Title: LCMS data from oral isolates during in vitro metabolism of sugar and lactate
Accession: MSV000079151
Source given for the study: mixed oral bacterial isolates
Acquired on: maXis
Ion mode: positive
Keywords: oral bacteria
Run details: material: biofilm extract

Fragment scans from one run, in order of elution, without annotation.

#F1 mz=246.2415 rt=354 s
peaks = [(246.2438,100),(237.1212,6),(232.9367,5),(229.2381,7),(228.2356,16),(203.9654,9),(198.7999,5),(195.9953,12),(192.1443,7),(188.9138,5),(185.2119,8),(184.9547,7),(166.0213,8),(164.9409,7),(162.9482,6),(147.1138,5),(120.9957,5),(113.1307,6)]

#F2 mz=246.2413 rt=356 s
peaks = [(246.2412,100),(240.9088,8),(221.1005,14),(206.9350,8),(205.0098,11),(186.1230,9),(182.9572,9),(178.9521,8),(176.9556,10),(166.9457,10),(160.9246,8),(157.0226,6),(154.0763,8),(146.9303,10),(120.0801,11),(106.0868,9),(104.9807,11),(97.9885,10)]

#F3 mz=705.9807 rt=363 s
peaks = [(662.9857,11),(646.0172,14),(645.0108,19),(644.0070,100),(623.9854,12),(614.1512,13),(586.5672,11),(570.8211,13),(557.9332,12),(556.2183,12),(473.9080,15),(411.9516,12),(408.3282,12),(393.8129,15),(289.0012,11),(268.9862,11),(211.1475,17),(158.9638,13)]

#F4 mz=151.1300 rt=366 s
peaks = [(151.1302,14),(149.1144,3),(148.1100,3),(136.1070,18),(135.1036,100),(134.0968,23),(131.9993,2),(128.0214,3),(125.0017,3),(122.0993,7),(121.0854,3),(120.0795,18),(117.0700,3),(112.0073,3),(110.0111,3),(107.0689,2),(106.0602,4),(104.0083,3)]

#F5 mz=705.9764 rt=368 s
peaks = [(685.9805,13),(679.0187,12),(666.1258,12),(665.2324,11),(664.1240,13),(644.0121,100),(623.5383,12),(587.9564,11),(563.5383,12),(548.2957,10),(503.8317,12),(481.0271,12),(473.4144,11),(411.9195,12),(396.8005,10),(357.1491,11),(350.9739,11),(184.0692,10)]

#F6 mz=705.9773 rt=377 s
peaks = [(687.0025,12),(648.1475,11),(646.0110,9),(645.0218,18),(644.0101,100),(639.8041,9),(627.8543,12),(601.0630,13),(547.4990,13),(545.8332,9),(514.9396,12),(421.4295,13),(416.9067,13),(415.8792,13),(401.9147,9),(372.0103,11),(347.1218,11),(239.9706,13)]

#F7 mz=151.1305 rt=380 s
peaks = [(151.1291,23),(148.1132,6),(136.1069,12),(135.1037,100),(134.9422,4),(134.0960,39),(128.9847,4),(128.0169,3),(121.0834,3),(120.0792,15),(117.0678,5),(111.0657,3),(109.0238,3),(107.0730,3),(106.0642,4),(104.0570,3),(91.0511,3),(89.9378,4)]

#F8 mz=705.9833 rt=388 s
peaks = [(654.5674,13),(645.0066,40),(644.0080,100),(643.8425,17),(614.1658,12),(602.0390,12),(588.9120,11),(556.9741,12),(533.4108,18),(497.2283,14),(491.5950,14),(475.9334,16),(467.1862,14),(426.3340,12),(394.4687,13),(312.1178,11),(269.9372,11),(184.0706,14)]

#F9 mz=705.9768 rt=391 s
peaks = [(703.2475,11),(646.0345,11),(645.0052,21),(644.0067,100),(602.0148,18),(547.2337,12),(522.2864,14),(477.0805,13),(449.9524,11),(404.9412,13),(331.2194,13),(329.8661,10),(290.9605,13),(248.9695,12),(224.0280,10),(185.0738,11),(175.9352,11),(129.9857,13)]

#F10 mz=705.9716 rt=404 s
peaks = [(654.9091,11),(646.0720,13),(645.8898,12),(645.0009,43),(644.0078,100),(628.5428,12),(617.2244,12),(603.0848,14),(571.8442,13),(553.9913,12),(491.9220,13),(475.9772,14),(465.4288,17),(464.0173,14),(427.9055,13),(368.9038,12),(354.0118,11),(329.8373,13)]

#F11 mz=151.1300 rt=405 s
peaks = [(151.1315,16),(136.1075,8),(135.1037,100),(134.0957,39),(132.0031,2),(131.0065,2),(130.0697,2),(121.0851,4),(120.0815,10),(119.0735,3),(118.0672,2),(117.0549,2),(106.0676,4),(105.0653,2),(95.0688,2)]

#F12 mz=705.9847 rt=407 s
peaks = [(705.9946,12),(686.1941,10),(647.6256,13),(644.9977,15),(644.0103,100),(643.1612,11),(615.2861,11),(571.0494,9),(565.5743,15),(564.5667,10),(531.4868,9),(497.5791,11),(481.0095,10),(475.4300,14),(414.9422,11),(384.0168,9),(363.8790,11),(343.1066,9)]

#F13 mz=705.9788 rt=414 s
peaks = [(705.9715,17),(699.4105,11),(644.0102,100),(571.0067,9),(563.5300,10),(530.9042,11),(518.3731,10),(492.7299,9),(489.8714,9),(465.9182,15),(422.9180,11),(422.7502,12),(410.1561,10),(392.9564,10),(344.9560,10),(324.9506,11),(188.9110,10),(184.0733,13)]

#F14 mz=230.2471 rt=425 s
peaks = [(230.2466,100),(214.9180,4),(212.2371,11),(208.9439,6),(199.0778,6),(192.9342,4),(190.9682,8),(186.9494,5),(179.0001,5),(167.9424,4),(166.9509,7),(149.0002,4),(148.9808,7),(146.9979,5),(139.8952,4),(128.9486,5),(118.9468,6)]

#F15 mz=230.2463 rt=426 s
peaks = [(230.2466,100),(193.1167,7),(189.9794,6),(187.0964,6),(186.9537,5),(183.1592,5),(180.9251,5),(176.9822,4),(166.1214,7),(163.9354,5),(149.0659,5),(147.9405,5),(145.9382,5),(141.0345,6),(135.9476,4),(128.9519,6),(107.0875,5),(101.9483,10)]

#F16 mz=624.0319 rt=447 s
peaks = [(624.0289,3),(622.0289,100),(558.0167,5),(541.0096,2),(540.0065,11),(477.9880,4),(475.9946,4),(455.9851,5),(413.9735,3),(393.9693,3),(269.9368,3)]

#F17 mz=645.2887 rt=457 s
peaks = [(622.0333,78),(618.0142,99),(596.9033,100),(581.2344,88),(531.1702,75),(495.2379,86),(463.2115,89),(462.2049,82),(441.8331,77),(429.8796,73),(404.8970,75),(394.1448,89),(334.9023,77),(333.9597,86),(297.1259,78),(286.9111,89),(253.1002,84),(135.0024,79)]

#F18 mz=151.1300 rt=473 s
peaks = [(151.1311,14),(148.1091,2),(136.1076,13),(135.1039,100),(134.0961,30),(132.0199,2),(120.0810,7),(93.0714,4)]

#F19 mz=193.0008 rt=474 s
peaks = [(182.9464,7),(174.9898,10),(170.9614,6),(169.0947,9),(167.0698,100),(165.0020,11),(157.0302,8),(157.0127,9),(154.9075,11),(151.0601,6),(149.0599,19),(139.0866,8),(136.9286,7),(129.9789,8),(123.0777,7),(121.0295,44),(108.9034,7),(95.0467,17)]

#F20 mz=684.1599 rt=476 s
peaks = [(684.1606,14),(674.1525,12),(663.6112,11),(658.1747,18),(657.1699,38),(656.1643,100),(638.1644,13),(623.4537,13),(595.1396,12),(594.1701,23),(585.9120,12),(582.1605,17),(523.1501,20),(522.1561,13),(521.1292,17),(500.1707,19),(498.1572,12),(225.1076,12)]

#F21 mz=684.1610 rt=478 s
peaks = [(684.1631,8),(658.1656,8),(657.5344,7),(657.2691,8),(657.1708,42),(656.1669,100),(654.1732,11),(638.1575,21),(594.1628,9),(580.1744,13),(579.1439,16),(549.1954,7),(540.1391,7),(522.1431,18),(522.1360,8),(521.1320,22),(409.1693,8),(390.9115,7)]

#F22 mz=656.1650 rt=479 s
peaks = [(656.1707,3),(619.1650,2),(618.1828,7),(617.1769,41),(616.1746,100),(615.1835,3),(614.1777,6),(559.1669,3),(558.1661,10),(557.9849,2),(557.1640,27),(556.1686,3),(555.9462,2),(555.1715,2),(543.1566,3)]

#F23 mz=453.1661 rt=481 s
peaks = [(453.1693,100),(413.1282,7),(408.9721,6),(403.4728,7),(401.1934,6),(396.9156,6),(393.9751,6),(386.9005,6),(379.4054,8),(359.2548,6),(346.0586,7),(343.2358,6),(331.8754,7),(286.8977,6),(271.9550,7),(212.9124,6),(203.1391,8),(196.9466,8)]

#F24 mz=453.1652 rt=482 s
peaks = [(453.1655,100),(425.0573,9),(380.9149,8),(377.0444,9),(375.8937,6),(370.3157,7),(345.9660,7),(341.2366,7),(341.1373,8),(337.8810,8),(328.0614,8),(311.1347,6),(301.0026,6),(232.9261,6),(202.9151,7),(170.9319,6),(161.9842,6),(139.8858,7)]

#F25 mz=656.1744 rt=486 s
peaks = [(634.1854,4),(618.1871,11),(617.1769,62),(616.4716,4),(616.1762,100),(615.1858,6),(614.1757,13),(606.4179,4),(572.8632,3),(559.1661,4),(558.1646,20),(557.1599,43),(556.5519,3),(555.9887,3),(537.3669,3),(500.1576,3),(498.1465,5),(314.3548,3)]

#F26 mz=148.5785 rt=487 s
peaks = [(146.0945,2),(137.1710,2),(136.1083,3),(135.1598,4),(135.1040,100),(134.0945,24),(134.0116,3),(131.9971,3),(126.9653,3),(124.0118,3),(122.1104,3),(120.0790,10),(118.0778,3),(115.0546,3),(106.0043,5),(105.9544,3),(93.0657,2),(91.0511,2)]

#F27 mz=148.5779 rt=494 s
peaks = [(147.0293,4),(136.1061,8),(135.1038,100),(134.0961,40),(133.9639,3),(132.0793,4),(132.0016,3),(124.0160,12),(122.0949,6),(121.0876,3),(121.0351,4),(120.0802,13),(118.9943,4),(107.0751,3),(106.0652,3),(106.0039,3),(94.0628,3),(93.0676,3)]

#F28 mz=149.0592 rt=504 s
peaks = [(149.0605,3),(136.1069,6),(135.1040,100),(134.0963,40),(132.0039,6),(122.0594,2),(120.0789,10),(105.0328,3)]

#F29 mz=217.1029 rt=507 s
peaks = [(217.1021,100),(215.0872,10),(204.0933,7),(189.8313,6),(184.1301,14),(174.9875,12),(161.0231,13),(159.9692,12),(105.0310,17)]

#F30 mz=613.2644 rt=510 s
peaks = [(611.2676,7),(601.1461,9),(562.0257,7),(558.1669,20),(557.1616,100),(556.1552,11),(555.8431,9),(555.1646,10),(526.0319,7),(523.9297,8),(510.8382,8),(471.1223,8),(438.0471,6),(401.9791,9),(393.9197,6),(388.8878,6),(336.8757,7),(323.1022,6)]

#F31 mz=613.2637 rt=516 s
peaks = [(601.1509,16),(579.8627,10),(563.5553,13),(558.1628,27),(557.2750,12),(557.1644,100),(556.1554,10),(555.1665,15),(540.0135,10),(510.9326,14),(498.1551,15),(484.1400,13),(460.4102,12),(446.0139,13),(433.1623,14),(379.9017,12),(334.8659,11),(226.9508,10)]

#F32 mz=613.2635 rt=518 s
peaks = [(611.5698,9),(563.2105,9),(561.8275,9),(558.1577,23),(557.1624,100),(543.1213,10),(498.1456,15),(413.9011,14),(383.9506,12),(372.9361,9),(363.8222,10),(355.1998,10),(333.3999,9),(309.8823,9),(300.9681,12),(255.9292,12),(175.1073,9),(163.1464,10)]

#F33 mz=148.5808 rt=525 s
peaks = [(136.1046,3),(135.1035,100),(134.0959,36),(132.0691,2),(132.0029,3),(124.0140,2),(122.0971,2),(120.0820,15),(117.0700,2),(116.9731,2),(110.0048,2),(108.9864,3),(107.0738,2),(106.0042,6),(105.0541,2),(100.9960,3)]

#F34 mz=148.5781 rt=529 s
peaks = [(138.1002,3),(136.9798,2),(136.1040,5),(135.1032,100),(134.0950,35),(132.0633,3),(132.0039,3),(128.9566,3),(125.9581,2),(122.0983,3),(120.0793,11),(108.0783,3),(106.8919,3),(106.0054,7),(105.0439,2),(104.0062,2),(93.0522,3),(91.0549,3)]

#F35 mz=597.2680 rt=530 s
peaks = [(597.2705,100),(569.2411,11),(567.2288,14),(565.2270,17),(553.2065,11),(550.2267,11),(533.8340,13),(523.2245,18),(510.2244,13),(506.2200,17),(494.8793,12),(491.2291,13),(477.1965,12),(460.0644,12),(440.3995,12),(417.1913,12),(415.1864,11),(311.1378,18)]

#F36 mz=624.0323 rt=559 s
peaks = [(622.0281,100),(558.0154,5),(540.0039,13),(477.9882,11),(475.9931,4),(455.9839,5),(415.9745,4),(414.9568,2),(413.9787,2),(393.9686,4),(351.9582,2),(331.9509,5),(329.9563,2),(269.9363,3)]

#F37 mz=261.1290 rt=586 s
peaks = [(261.1294,100),(259.2825,12),(259.1681,12),(259.0880,25),(246.1203,10),(222.1822,9),(216.9361,33),(214.9182,11),(203.1453,30),(198.9376,10),(185.9251,12),(179.9681,12),(174.9916,9),(173.9191,11),(140.9164,13),(135.0006,11),(109.0718,14),(106.0664,12)]

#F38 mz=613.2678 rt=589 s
peaks = [(584.9157,57),(570.8408,64),(558.1617,100),(557.1571,73),(555.1628,52),(553.0925,64),(549.9377,65),(546.8617,51),(543.1494,61),(528.8431,58),(528.3993,70),(496.0846,84),(427.8399,62),(411.8268,71),(382.9648,53),(356.1195,84),(272.8749,71),(149.1340,58)]

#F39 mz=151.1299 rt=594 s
peaks = [(151.1295,22),(136.1082,11),(135.1040,100),(134.0965,17),(120.0793,11)]

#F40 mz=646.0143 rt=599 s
peaks = [(646.0106,11),(644.0093,100),(582.9871,5),(561.8042,7),(556.8902,5),(485.0690,8),(476.9244,6),(448.9274,5),(447.9117,5),(432.1607,5),(400.9504,5),(372.8594,5),(325.8987,5),(312.9379,6),(277.8849,5),(240.9583,6),(232.9960,6),(220.9349,5)]

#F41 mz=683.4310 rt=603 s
peaks = [(683.4305,100),(656.1708,9),(644.0146,14),(625.9362,16),(595.7809,11),(544.8621,11),(495.7521,10),(488.2168,10),(484.3285,10),(478.9039,11),(452.8617,10),(434.9371,16),(392.7831,10),(348.9227,10),(288.9239,12),(240.9799,9),(227.9504,11),(209.9982,11)]

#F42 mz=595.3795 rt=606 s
peaks = [(595.3818,100),(593.2968,7),(491.3532,7),(470.8333,7),(467.8454,6),(458.8960,6),(457.7282,8),(453.2009,8),(423.9629,6),(375.1882,7),(373.3863,12),(373.0479,8),(349.9200,7),(335.9525,8),(288.1567,8),(210.9685,7),(203.0684,6),(139.0727,8)]

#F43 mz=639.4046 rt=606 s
peaks = [(639.4073,100),(637.3809,8),(600.7466,10),(595.9077,9),(553.3221,8),(521.7869,10),(520.8326,9),(517.9660,9),(428.9523,8),(357.9021,11),(324.8865,8),(311.2856,14),(301.8460,9),(246.9332,9),(243.1166,9),(159.1172,8),(151.0456,11),(135.0003,12)]

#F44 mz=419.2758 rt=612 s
peaks = [(419.2766,100),(414.9306,6),(409.8705,8),(386.0206,7),(378.2669,7),(363.2344,8),(359.8853,8),(358.9006,7),(333.8691,8),(307.9377,12),(272.1325,7),(265.9466,7),(259.9184,11),(203.1053,7),(183.0381,7),(162.9153,6),(154.9498,6),(113.9876,6)]

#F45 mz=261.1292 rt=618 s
peaks = [(261.1278,100),(259.2866,6),(252.9453,10),(247.0325,11),(230.9833,11),(230.9500,7),(222.1851,9),(219.1106,9),(218.9751,9),(218.9368,15),(203.1449,9),(200.9271,8),(196.9160,13),(196.1348,11),(156.9654,14),(135.9779,11),(135.1020,9),(97.9985,18)]

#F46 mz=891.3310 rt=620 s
peaks = [(858.3451,12),(830.7692,11),(824.8884,9),(821.8731,11),(761.4247,9),(734.5535,9),(666.8353,12),(646.0471,10),(644.0151,11),(636.8080,10),(624.0327,17),(623.0292,23),(622.0251,100),(500.4027,14),(399.8673,10),(303.9206,9),(300.9199,10),(270.3129,47)]

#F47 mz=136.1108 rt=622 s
peaks = [(136.1114,100),(134.0943,9),(122.9343,4),(122.0950,16),(121.0870,32),(120.0769,9),(120.0410,7),(118.0671,10),(93.0676,8)]

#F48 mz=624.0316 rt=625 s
peaks = [(622.0292,100),(558.0126,4),(541.0044,3),(540.0031,11),(478.9927,3),(477.9864,4),(475.9919,5),(455.9933,3),(415.9757,2),(393.9678,4),(391.9775,2),(373.9639,3),(331.9560,5),(311.9547,3),(248.9166,3)]

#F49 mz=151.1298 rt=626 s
peaks = [(151.1309,22),(148.1101,2),(136.1064,12),(135.1042,100),(134.0960,28),(122.0935,2),(121.0797,2),(120.0811,11),(106.0648,3),(91.0568,3)]

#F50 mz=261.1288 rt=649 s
peaks = [(261.1291,100),(259.2773,7),(259.2100,4),(259.1171,10),(256.9432,7),(222.1854,8),(208.9587,8),(204.9333,7),(204.1364,10),(204.0539,12),(203.1406,14),(202.0150,8),(178.9632,6),(156.9706,5),(150.8917,8)]

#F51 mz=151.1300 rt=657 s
peaks = [(151.1301,19),(136.1064,14),(135.1038,100),(134.0959,36),(121.0848,3),(120.0801,8),(106.0648,2)]

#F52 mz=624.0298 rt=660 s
peaks = [(624.0335,3),(622.0281,100),(558.0165,4),(540.0040,12),(477.9900,6),(475.9931,5),(455.9833,5),(413.9783,3),(393.9687,6),(391.9784,3),(352.9421,2),(351.9553,4),(349.9591,3),(331.9464,2),(329.9644,3),(309.9506,3),(289.9411,4),(125.9913,2)]

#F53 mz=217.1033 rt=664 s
peaks = [(217.1048,100),(193.0007,9),(188.0751,5),(179.9681,8),(174.9916,8),(160.0726,7),(153.9357,6),(146.9981,6),(127.1112,8)]

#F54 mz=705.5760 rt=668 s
peaks = [(705.5805,33),(703.5688,23),(703.0055,12),(685.9708,11),(665.9929,13),(664.7865,10),(644.0048,36),(564.9457,12),(563.5361,16),(551.7689,11),(487.8083,14),(467.9444,10),(414.9265,10),(258.9279,14),(235.0024,11),(185.0752,15),(184.0711,100),(125.0061,32)]

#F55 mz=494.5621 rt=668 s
peaks = [(494.5672,100),(484.3202,11),(468.8663,9),(460.2999,9),(455.2115,7),(437.2650,8),(414.3107,7),(407.9028,7),(387.8568,7),(321.9303,7),(314.9623,8),(314.8140,7),(253.8484,7),(242.2919,6),(234.8408,7),(223.0464,7),(175.9487,9),(134.9980,8)]

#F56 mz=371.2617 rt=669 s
peaks = [(371.2589,48),(369.3555,51),(359.2401,48),(347.1743,51),(342.8602,63),(341.8844,47),(338.9834,74),(332.9608,52),(313.9494,49),(306.3126,48),(297.1997,51),(280.1291,83),(266.9275,72),(187.1130,61),(168.9296,48),(145.1076,47),(136.9288,100),(135.0027,58)]

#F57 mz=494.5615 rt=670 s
peaks = [(494.5651,100),(492.4391,9),(485.0388,11),(454.8634,10),(450.9837,10),(437.2233,10),(429.9959,9),(427.9843,10),(412.7202,11),(373.9519,10),(363.9138,10),(314.8952,11),(313.9106,9),(307.0828,9),(301.0099,10),(288.9171,9),(242.9768,13),(124.0225,12)]

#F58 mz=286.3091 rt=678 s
peaks = [(286.3109,100),(284.2910,9),(279.0009,8),(269.3065,12),(267.2041,8),(267.1585,6),(251.8577,8),(246.1765,10),(245.2250,6),(245.0754,7),(236.0408,14),(213.1595,9),(197.9787,9),(188.9112,4),(155.1804,13),(123.1176,11),(120.9411,8),(109.0988,12)]

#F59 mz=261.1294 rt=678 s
peaks = [(261.1308,100),(259.2738,10),(259.1617,6),(250.7755,9),(238.9515,8),(237.9097,5),(223.1801,9),(195.0049,10),(186.9985,9),(142.9175,9),(138.9436,10),(127.9540,15),(126.9900,13),(123.1154,14)]

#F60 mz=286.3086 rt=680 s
peaks = [(286.3084,100),(267.0772,8),(266.9667,6),(263.1692,9),(262.9335,5),(261.9019,7),(260.1174,9),(251.8577,7),(240.9801,4),(206.9209,9),(201.8875,8),(190.9601,13),(162.9559,9),(159.1146,10),(144.1646,8),(123.1110,6),(109.0967,10)]

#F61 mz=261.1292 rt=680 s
peaks = [(261.1291,100),(236.9468,11),(221.1925,13),(214.0118,11),(211.0842,13),(203.1367,9),(202.9465,7),(198.9601,5),(160.8844,9),(151.0334,10),(144.9133,11),(97.9906,10)]

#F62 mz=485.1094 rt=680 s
peaks = [(485.1138,100),(483.3176,13),(441.1521,15),(430.9041,14),(421.1972,15),(409.2422,12),(397.9197,12),(380.8764,11),(372.2667,13),(345.8997,12),(332.9425,11),(331.9156,14),(316.7838,12),(313.1987,12),(310.9135,11),(287.2352,11),(246.8546,11),(173.0829,17)]

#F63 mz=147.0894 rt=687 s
peaks = [(135.1206,28),(135.1023,100),(134.0938,26),(133.9594,15),(132.0635,19),(131.9583,17),(124.0132,26),(123.9633,34),(121.9691,17),(116.9689,13),(107.0073,21),(106.0018,64),(104.0084,9)]

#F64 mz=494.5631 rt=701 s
peaks = [(494.5644,100),(474.9017,5),(457.5373,5),(453.1842,4),(431.4995,4),(430.9746,4),(401.8759,5),(383.2574,4),(332.8301,5),(331.9484,5),(322.9202,5),(267.1132,4),(248.9134,5),(242.2872,13),(235.9095,4),(210.0388,4),(158.9616,5),(144.8848,5)]

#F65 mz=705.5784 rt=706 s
peaks = [(705.5887,15),(703.5677,11),(654.2379,9),(622.8685,9),(592.8464,9),(564.5441,20),(563.5345,16),(552.7842,10),(504.8560,13),(503.5020,9),(500.8528,12),(498.8950,10),(486.8683,10),(485.8676,11),(472.2035,10),(321.9018,9),(184.0725,100),(166.0600,10)]

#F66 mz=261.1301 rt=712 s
peaks = [(261.1313,100),(227.9928,10),(226.9512,9),(222.1823,10),(215.1723,13),(157.9821,5),(153.0187,13),(134.1047,10),(126.9565,10),(114.1344,11),(104.0572,15),(101.9545,14)]

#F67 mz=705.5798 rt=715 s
peaks = [(705.5898,47),(703.9882,13),(703.5775,16),(687.1084,13),(644.0143,16),(638.8546,12),(627.9904,14),(564.5496,15),(563.5396,14),(479.8721,11),(466.8434,15),(359.2630,13),(351.3215,11),(282.9477,12),(247.2521,12),(186.0800,11),(185.0730,19),(184.0733,100)]

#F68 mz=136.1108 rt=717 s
peaks = [(136.1113,100),(134.0948,15),(133.9780,7),(122.0859,8),(121.1120,11),(121.0886,81),(120.0797,34),(107.0815,7),(106.0643,10),(105.0584,9)]

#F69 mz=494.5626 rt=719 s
peaks = [(494.5652,100),(441.8005,3),(432.0868,3),(424.7544,6),(366.9156,3),(332.0754,4),(320.3362,3),(300.7822,3),(285.2790,3),(271.9784,3),(271.3158,4),(243.2874,3),(242.2896,6),(229.0096,4),(224.9379,4),(216.0314,4),(195.1412,3),(190.0428,4)]

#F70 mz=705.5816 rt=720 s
peaks = [(705.5825,19),(703.5746,9),(687.6613,5),(613.1024,5),(564.5446,7),(563.5344,8),(437.0404,6),(418.8807,5),(362.9313,5),(352.0193,6),(350.3075,6),(277.9447,5),(186.0772,5),(185.0742,10),(184.0713,100),(125.0019,5),(121.1076,6),(112.1382,5)]

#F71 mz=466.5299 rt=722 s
peaks = [(466.5319,100),(464.0266,10),(463.8122,13),(463.3237,9),(442.3068,8),(425.2138,9),(424.8446,12),(411.9323,10),(410.9634,11),(366.9765,9),(359.2289,14),(311.9497,9),(270.9714,12),(263.9480,13),(258.1856,10),(212.2395,12),(179.1761,14),(153.9704,13)]

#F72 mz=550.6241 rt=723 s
peaks = [(550.6247,100),(545.5413,9),(535.5514,13),(533.5544,10),(507.8206,13),(495.2964,14),(482.9066,11),(474.8886,13),(356.0710,9),(315.8531,10),(299.3479,8),(298.3468,9),(247.2457,9),(242.0596,10),(174.9470,11),(150.1225,14),(137.1338,15),(119.0835,16)]

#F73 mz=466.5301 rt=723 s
peaks = [(466.5311,100),(464.4253,12),(464.3009,10),(435.3279,10),(434.8048,18),(423.9549,14),(421.8267,13),(407.7662,12),(405.1741,9),(333.2187,9),(325.9385,11),(325.1772,15),(315.0083,10),(308.8956,9),(307.9659,10),(305.0391,9),(269.8426,10),(226.9481,9)]

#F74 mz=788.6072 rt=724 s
peaks = [(788.6008,31),(786.5934,16),(784.5831,23),(770.6407,11),(733.9932,11),(603.5275,19),(542.7789,17),(527.7183,11),(390.9440,15),(368.8623,11),(342.3445,11),(337.2854,11),(304.9070,12),(265.9629,13),(227.1251,15),(185.0749,21),(184.0734,100),(134.9957,11)]
